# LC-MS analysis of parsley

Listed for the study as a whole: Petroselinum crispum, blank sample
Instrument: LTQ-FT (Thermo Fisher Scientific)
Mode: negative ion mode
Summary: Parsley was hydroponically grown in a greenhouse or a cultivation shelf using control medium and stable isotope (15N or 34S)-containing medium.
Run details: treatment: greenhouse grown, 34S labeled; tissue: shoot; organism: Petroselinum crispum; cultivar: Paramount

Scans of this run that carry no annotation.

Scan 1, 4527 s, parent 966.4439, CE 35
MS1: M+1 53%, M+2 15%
over 40%: 904.3978 922.4421 948.3681
10 to 40%: 796.4849 822.3972 840.5397 847.3858 879.5180
up to 10%: 310.1953 356.4229 374.3843 392.2864 410.2516 436.1028 460.3013 478.1381 498.2493 546.4568 628.2820 646.4304 654.1736 672.3157 690.3602 716.2192 722.3625 734.2328 778.5314 803.3206 804.2980 806.0604 835.3312 845.4294 861.4792 868.6222 891.4388 930.5333

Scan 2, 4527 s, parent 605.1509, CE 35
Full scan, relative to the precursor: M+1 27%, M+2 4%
over 40%: 269.0262 563.1959
10 to 40%: 473.2233 545.2150
up to 10%: 270.1830 311.1776 401.3479 431.2264 433.2731 443.1983 455.2340 559.2861 587.1309

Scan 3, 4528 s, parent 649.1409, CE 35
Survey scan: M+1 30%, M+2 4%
over 40%: 605.2309
up to 10%: 325.1119 397.4728 482.7733 486.7193 491.3809 492.1625 509.4818 528.3628 538.9887 545.6349 547.3662 559.0867 581.4981 587.4139 603.1259 606.5352 629.2910 631.3378

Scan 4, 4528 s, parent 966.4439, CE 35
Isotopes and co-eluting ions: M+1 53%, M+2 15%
over 40%: 905.2878 923.4252 949.3062
10 to 40%: 717.3390 848.3679 880.4300
up to 10%: 310.2492 410.1004 419.1252 436.1612 454.1141 461.3487 472.3843 478.1862 481.0825 529.1179 546.2351 547.3514 559.1391 611.3672 647.4106 672.5323 691.4302 723.5901 735.2667 779.5198 805.3129 823.4102 836.5729 841.1518 841.7899 847.1472 879.2024 887.3437 922.3412 935.1505

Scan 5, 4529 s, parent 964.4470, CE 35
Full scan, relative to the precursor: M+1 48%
over 40%: 902.4182 920.4816 946.4911
10 to 40%: 308.3183 714.2768 802.2264 820.4313 838.2476 845.3563 877.3906
up to 10%: 325.3307 331.3061 356.1223 390.3359 408.1704 416.0981 434.2285 451.3217 458.0778 476.0645 514.1433 526.1609 538.4453 543.8612 552.3428 644.7112 688.4321 720.4621 732.2704 766.5729 776.6512 794.5164 833.4411 858.9227 944.1498 945.8835

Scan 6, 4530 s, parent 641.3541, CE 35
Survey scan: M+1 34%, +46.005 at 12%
over 40%: 623.3267
up to 10%: 211.1850 387.4724 405.4753 429.3170 447.2339 597.4507

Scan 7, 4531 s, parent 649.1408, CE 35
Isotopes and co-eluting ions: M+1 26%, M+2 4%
over 40%: 605.1472
up to 10%: 313.0258 412.8708 429.6527 467.1313 503.2775 533.2707 552.7221 558.2850 563.2906 569.5013 575.0123 577.3254 586.3182 587.2885 589.2961 595.6099 603.2714 605.8051 607.2180 630.5903 631.4285

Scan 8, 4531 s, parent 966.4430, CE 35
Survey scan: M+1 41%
over 40%: 905.3384 923.2123 949.3152
10 to 40%: 848.4172 880.4598
up to 10%: 349.0053 410.4778 460.0749 461.2484 478.3400 479.3329 529.1516 537.1375 571.7755 616.4453 628.3436 673.3837 691.2772 716.2870 717.5948 734.5612 735.4363 769.3737 797.6418 804.5842 805.5005 822.8273 823.5599 830.4285 841.3234 842.0824 847.3571 887.3908 892.4698 931.1263 949.9915

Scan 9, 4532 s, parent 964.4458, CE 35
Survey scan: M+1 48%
over 40%: 920.4510 946.3903
10 to 40%: 714.2453 820.3420 845.4155 877.4010 902.3433
up to 10%: 308.0839 333.0722 352.1317 390.2462 408.2522 416.2171 476.4017 526.3212 544.4050 601.4861 622.4730 644.3904 670.3138 688.1047 696.2563 732.2808 766.4520 776.4522 801.4651 802.2964 819.6996 829.7673 833.3080 838.3766 843.6906 849.1561 884.5663 889.1606 919.7894

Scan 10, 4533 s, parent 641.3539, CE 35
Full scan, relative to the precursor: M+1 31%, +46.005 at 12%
over 40%: 623.3835
up to 10%: 211.1753 387.3062 405.4067 429.2579 447.2435 597.3216

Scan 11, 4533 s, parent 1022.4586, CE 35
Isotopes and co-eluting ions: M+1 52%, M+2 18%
over 40%: 876.3365 904.4393
10 to 40%: 918.4769 1004.2994
up to 10%: 382.1039 816.6310 842.6230 847.4053 860.3309 874.5928 876.9562 886.4078 888.4806 903.8239 906.5513 932.3235 960.4149 962.2922 978.4036 986.2893

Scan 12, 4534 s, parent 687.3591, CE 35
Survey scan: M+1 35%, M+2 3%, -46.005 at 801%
over 40%: 279.2488 280.3449
10 to 40%: 255.3128 281.3509 405.3920 423.3773 424.3751 581.4305 641.0916 643.2368 667.1970
up to 10%: 256.1302 307.2394 312.8692 381.1821 413.2157 425.7365 430.3469 445.2289 477.4792 534.2643 544.9521 549.3881 582.6602 585.6130 587.3949 613.1959 624.6153 626.9403 639.1736 653.0196 662.1791 668.7497 669.5002 670.3745 685.0648

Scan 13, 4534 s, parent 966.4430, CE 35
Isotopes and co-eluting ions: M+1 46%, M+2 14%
over 40%: 905.4040 923.3079 949.3909
10 to 40%: 823.3731 880.5068
up to 10%: 309.3323 392.3078 410.2707 411.4255 460.4432 478.2558 536.1537 585.3201 586.1367 612.0038 646.6347 647.4827 691.4698 711.4296 717.3201 723.2668 734.3925 735.3038 778.0775 781.8167 787.4337 797.2108 805.4554 822.4391 841.4802 848.3866 862.2632 881.3235 891.2023 892.0873 931.2408

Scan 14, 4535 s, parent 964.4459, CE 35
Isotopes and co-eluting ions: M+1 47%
over 40%: 902.4401 920.3710 946.3643
10 to 40%: 820.3136 877.6564
up to 10%: 308.1070 333.7424 390.2844 476.2864 478.4594 496.2639 526.4308 601.1598 613.5093 626.3068 644.4186 670.3671 690.8449 712.7933 714.2350 720.1194 732.1483 776.5942 794.3602 801.5703 802.5202 827.3538 838.1264 845.4634 847.6024 884.5405 889.2152 895.1393 904.7563 918.2193 928.4743

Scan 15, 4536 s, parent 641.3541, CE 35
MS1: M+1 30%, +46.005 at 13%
over 40%: 623.3256
up to 10%: 211.0798 387.3792 405.4365 429.2344 447.1783 597.4504

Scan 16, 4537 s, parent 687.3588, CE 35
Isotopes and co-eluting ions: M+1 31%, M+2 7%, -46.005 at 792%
over 40%: 255.1744 256.2820 279.1900 280.1234 642.3732
10 to 40%: 257.2770 281.3180 306.9116 377.3002 424.3078 475.7122 485.5168 510.1356 603.1302 630.8632 641.1079 643.1833 653.6370 668.8085 669.5999
up to 10%: 379.8887 448.4435 477.5435 551.5571 557.1442 568.9409 569.9937 582.9423 588.0027 606.2787 608.5090 652.2292 655.3072 664.7358 667.1520 670.3638

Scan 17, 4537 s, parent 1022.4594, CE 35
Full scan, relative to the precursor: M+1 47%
over 40%: 876.3862 904.4191
10 to 40%: 1004.3713
up to 10%: 382.0389 762.2859 787.2582 816.5854 842.6189 844.3729 847.4272 860.5103 862.4136 886.4421 906.5128 918.5537 934.4320 962.3474 978.4058

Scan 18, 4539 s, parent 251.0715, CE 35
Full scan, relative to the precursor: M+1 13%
over 40%: 207.2129 208.1701 222.1437 223.1942
10 to 40%: 209.1634
up to 10%: 113.0739 149.0213 162.9572 168.8777 194.1847 221.2066 224.1415 236.1718

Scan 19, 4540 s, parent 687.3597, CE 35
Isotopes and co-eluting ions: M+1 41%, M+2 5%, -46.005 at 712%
over 40%: 281.2577 396.8290 423.3152 424.3317 507.1682 640.6899 643.2098 666.9374 670.3853
10 to 40%: 249.2366 253.3175 257.2160 342.8979 361.2755 369.2200 435.2514 447.1100 455.2130 479.3909 485.1437 503.0732 543.6572 577.1251 581.3409 586.2040 602.4526 617.4703 623.7761 641.5411 650.0434 653.2365 662.2371 668.8736 669.7278

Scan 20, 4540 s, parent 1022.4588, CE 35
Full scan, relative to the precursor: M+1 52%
over 40%: 876.4625 904.3390
10 to 40%: 1004.4745
up to 10%: 382.3697 847.6102 850.4899 860.4426 862.5226 886.4563 900.2858 906.4481 918.4480 932.3679 944.5764 960.4784 962.1646 978.4724

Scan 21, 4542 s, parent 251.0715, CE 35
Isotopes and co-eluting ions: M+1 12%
over 40%: 207.2357 208.1655 222.0279 223.1090
10 to 40%: 149.0982 180.1311 206.2354 209.1223
up to 10%: 168.9460 176.8379 232.2335 237.1311

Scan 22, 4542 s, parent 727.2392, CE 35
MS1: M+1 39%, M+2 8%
over 40%: 501.1785 551.2514
10 to 40%: 341.2240 353.2284 371.2023 395.3896 519.4197 533.2641 683.1140 709.1241
up to 10%: 241.0989 267.2493 279.0479 297.2154 309.1895 310.9150 325.3159 326.7017 339.2773 351.2428 355.2837 394.7752 409.4149 457.3243 473.4809 489.2217 503.1826 515.1805 518.8184 537.3278 547.2289 562.7870 588.3610 643.0833 663.0723 681.1405

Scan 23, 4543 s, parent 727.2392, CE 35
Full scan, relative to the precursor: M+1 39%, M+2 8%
over 40%: 501.1271 551.2194
10 to 40%: 341.1178 371.2087 395.2534 502.1539 519.2790 533.2079 537.3114 552.3067 683.3411 710.4208
up to 10%: 279.1259 280.2259 295.1603 311.0950 339.1365 340.2257 353.3291 354.2560 355.1694 409.3194 415.3698 417.0933 457.3730 489.2313 490.1856 515.2835 516.2786 520.2078 534.2365 538.3118 643.2253 684.1638 692.4542 709.1179

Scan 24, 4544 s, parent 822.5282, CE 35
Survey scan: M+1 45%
over 40%: 762.3718
up to 10%: 492.3584 631.1619 726.1642 736.5684 770.2308 776.0311 778.3339 786.5437 790.4282

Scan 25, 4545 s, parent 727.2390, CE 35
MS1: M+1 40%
over 40%: 501.1811 551.2018
10 to 40%: 353.1390 371.1179 395.1836 519.3647 533.2213 537.2825 683.2481 709.1922
up to 10%: 241.2558 254.9473 256.1072 295.2400 296.2200 297.2388 309.2669 338.0774 339.2857 340.2903 341.1883 351.1666 355.2496 357.1002 369.1896 409.1994 417.3090 457.2148 489.2455 503.1840 515.3050 643.1114 662.9380 679.9685 680.6488 682.3229

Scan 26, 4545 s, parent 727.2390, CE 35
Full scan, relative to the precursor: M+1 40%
over 40%: 501.1917 551.2522
10 to 40%: 353.2177 371.1240 395.2580 502.2720 519.2246 537.3560 552.2770 683.3384 709.2028
up to 10%: 255.0724 256.0561 309.2366 311.1284 339.2491 340.3300 341.2133 351.1506 354.2263 355.1294 369.1333 396.1334 409.1631 457.2812 458.1625 489.2496 503.3870 515.2169 516.2581 520.2725 533.1661 534.3303 643.1603 684.3561 710.1458

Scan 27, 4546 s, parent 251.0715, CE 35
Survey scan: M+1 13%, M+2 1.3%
over 40%: 207.1830 208.1375 223.1486
10 to 40%: 166.9407 179.1199 193.1685 236.2228
up to 10%: 149.0174 194.8791 205.1745 206.0533 209.1535 221.0163 233.0021 234.9669

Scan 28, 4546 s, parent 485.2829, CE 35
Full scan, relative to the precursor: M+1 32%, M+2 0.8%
over 40%: 280.2061 421.3848 469.3161 470.3041
10 to 40%: 428.2808 429.2560 471.4068
up to 10%: 249.2018 281.2730 372.4050 385.7421 386.4178 413.2573 414.3148 422.4248 427.2552 430.3243 439.2082 449.2348 455.4148 456.3891 466.7073 467.4528

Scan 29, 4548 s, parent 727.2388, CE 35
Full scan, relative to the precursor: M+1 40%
over 40%: 501.2062 551.1624
10 to 40%: 353.1441 371.0729 395.2365 519.2712 533.2786 537.1463 683.2237 709.2402
up to 10%: 207.1962 241.1618 255.1703 256.1379 279.2647 294.1569 295.2255 297.2400 309.1421 311.2632 325.3187 327.2885 339.2577 340.2313 341.1638 351.0823 355.2646 409.1842 415.2101 417.0850 457.1953 489.1498 503.2727 515.2797 643.2593 681.1979

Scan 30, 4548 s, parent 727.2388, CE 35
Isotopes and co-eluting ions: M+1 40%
over 40%: 501.1975 551.1703
10 to 40%: 353.2168 371.1044 395.1804 502.2417 519.1774 552.2949 709.1589
up to 10%: 256.2123 297.2462 309.1040 339.2461 340.3625 341.2190 351.2148 355.2374 357.1727 396.2253 409.1569 417.2460 457.2248 489.2745 490.1703 503.1669 515.1785 516.2690 520.2482 533.2486 534.3629 537.2998 538.2438 643.1932 683.1471 684.1860 710.1787

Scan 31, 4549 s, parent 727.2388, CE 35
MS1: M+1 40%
over 40%: 502.2170 552.2458
10 to 40%: 341.0910 354.2584 395.2594 396.2874 501.2416 503.2560 520.2600 551.4077 553.2331 684.4276 710.2348
up to 10%: 256.1921 310.2365 312.3754 342.1155 351.3982 353.3718 355.0793 371.2323 372.1578 397.1573 410.2722 490.2128 504.1049 515.1656 516.3138 519.4188 521.2450 533.4702 534.2382 537.5115 538.3845 692.4001 711.2930

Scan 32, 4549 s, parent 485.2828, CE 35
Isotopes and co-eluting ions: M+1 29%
over 40%: 280.2224 421.3952 469.2722 470.3720
10 to 40%: 422.3621 428.2815 429.2979
up to 10%: 265.1846 281.2695 365.3528 372.2350 386.1650 413.2766 414.2863 427.3440 430.3454 449.2445 455.3080 456.4428 467.3495 471.4789

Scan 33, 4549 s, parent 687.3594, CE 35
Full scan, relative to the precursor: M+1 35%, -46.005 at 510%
over 40%: 281.3045 606.1049 666.1144 669.8414
10 to 40%: 231.0936 279.1095 463.2267 486.0229 493.0281 532.6849 557.3182 559.3822 581.0528 615.9241 623.9379 626.4195 628.5739 642.4813 644.2120 647.2004 652.3294 665.5096 670.5052 671.5494 678.6624 679.5484
up to 10%: 556.3163 603.6841 627.3755 629.5660 641.6996 668.1733

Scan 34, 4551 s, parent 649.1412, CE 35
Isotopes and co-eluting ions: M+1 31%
over 40%: 604.1053 606.2495 613.1544
10 to 40%: 255.1862 336.2226 398.3781 479.0915 485.4201 505.3171 539.0231 544.5779 548.9749 561.5898 565.9964 573.3916 577.5375 590.0439 594.6214 605.5850 608.2126 615.0097 619.6255 628.0392 632.1144
up to 10%: 481.7033 585.8163 587.4920 611.5248 636.4981

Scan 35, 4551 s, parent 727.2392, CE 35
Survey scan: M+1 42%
over 40%: 501.2454 502.1953 503.2075 552.2577
10 to 40%: 341.1989 353.2225 395.3104 396.1969 520.2446 534.4177 538.2116 551.4651 553.2796 684.1832 711.1923
up to 10%: 256.2435 309.3393 339.1490 354.2288 355.2278 371.3005 372.2029 458.1086 459.3616 490.1603 515.3498 516.2123 517.1200 519.2825 521.2509 533.7518 535.1465 537.3135 539.2484 685.3177 710.0966

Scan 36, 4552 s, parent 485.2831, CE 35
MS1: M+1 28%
over 40%: 280.1597 469.3243 470.3636
10 to 40%: 421.3747 422.5112 428.2645 429.2970 471.3653
up to 10%: 265.1997 281.0900 365.4141 372.3287 386.2984 413.2702 414.2987 427.3589 430.3841 449.4240 455.3126 456.4977 467.3985

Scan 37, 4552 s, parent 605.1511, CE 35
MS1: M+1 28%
over 40%: 269.0499 270.1177 271.0837 475.2030 565.2596
10 to 40%: 473.1829 474.2684 547.1575 564.1778
up to 10%: 311.1387 312.1863 313.2039 443.1230 444.1901 445.1768 455.2715 457.2219 545.0999 546.1730 563.1182

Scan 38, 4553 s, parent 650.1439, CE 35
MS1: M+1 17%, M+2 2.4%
over 40%: 606.1320
10 to 40%: 605.1133 613.3575 631.4399
up to 10%: 309.1756 314.9742 334.0703 354.9604 423.2234 458.1215 480.2982 508.3179 517.9247 541.9847 545.6467 559.9103 561.9667 573.1593 587.4392 590.8016 604.0934 612.1197 614.0970 615.3723 629.8488 632.3655

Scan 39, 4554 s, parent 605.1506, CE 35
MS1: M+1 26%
over 40%: 269.0767 270.1687 474.2080 564.2186
10 to 40%: 473.2183 545.7980 546.4173 563.4776
up to 10%: 311.2031 312.1751 443.2122 444.2225 456.1470

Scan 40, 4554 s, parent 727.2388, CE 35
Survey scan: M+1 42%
over 40%: 502.2341 552.2546
10 to 40%: 396.2222 501.1551 503.2867 520.2430 534.3329 538.2982 551.3303 553.2896 684.2799 685.1901 710.2391
up to 10%: 311.3835 339.2846 340.2845 341.2103 342.1954 353.2529 354.1913 355.2620 356.1902 371.1088 372.1662 395.1121 397.1993 458.2501 489.2552 490.1639 515.1616 516.2226 517.2895 519.2087 521.3932 537.2396 711.3697
